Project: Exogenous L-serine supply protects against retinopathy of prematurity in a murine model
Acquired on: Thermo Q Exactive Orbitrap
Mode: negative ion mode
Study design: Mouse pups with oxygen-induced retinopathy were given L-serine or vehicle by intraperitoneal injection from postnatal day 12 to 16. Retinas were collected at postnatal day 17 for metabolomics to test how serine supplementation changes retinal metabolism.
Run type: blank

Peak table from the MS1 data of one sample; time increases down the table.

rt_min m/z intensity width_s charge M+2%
11.54 106.060 7.8e3 19 - -
11.54 297.025 7.2e3 12 - -
11.54 159.021 5.9e3 5 - -
11.54 88.488 5.1e3 83 - -
11.57 123.060 2.9e4 11 - -
11.57 115.002 2.4e4 59 - -
11.57 117.019 1.1e4 25 - -
11.57 165.077 8.4e3 39 - -
11.57 241.083 6.6e3 35 - -
11.57 84.699 5.9e3 17 - -
11.59 134.035 3.0e4 41 - -
11.59 175.061 3.0e4 39 - -
11.59 189.077 2.6e4 37 - -
11.59 162.066 2.5e4 36 - -
11.59 108.019 2.3e4 37 - -
11.59 187.061 2.1e4 30 - -
11.59 177.077 2.0e4 36 - -
11.59 116.024 1.8e4 24 - -
11.59 160.050 1.7e4 36 - -
11.59 121.039 1.7e4 39 - -
11.59 173.082 1.7e4 35 - -
11.59 146.071 1.6e4 40 - -
11.59 122.966 1.6e4 199 - -
11.59 161.046 1.5e4 19 - -
11.59 214.072 1.4e4 30 - -
11.59 201.077 1.3e4 32 - -
11.59 184.061 1.3e4 35 - -
11.59 228.088 1.3e4 37 - -
11.59 174.066 1.2e4 22 - -
11.59 200.093 1.2e4 18 - -
11.59 191.092 1.2e4 39 - -
11.59 89.013 1.1e4 36 - -
11.59 196.062 1.1e4 35 - -
11.59 93.008 1.0e4 40 - -
11.59 164.045 1.0e4 26 - -
11.59 111.055 1.0e4 28 - -
11.59 255.099 1.0e4 44 - -
11.59 200.056 9.8e3 21 - -
11.59 174.077 9.8e3 40 - -
11.59 199.061 9.5e3 21 - -
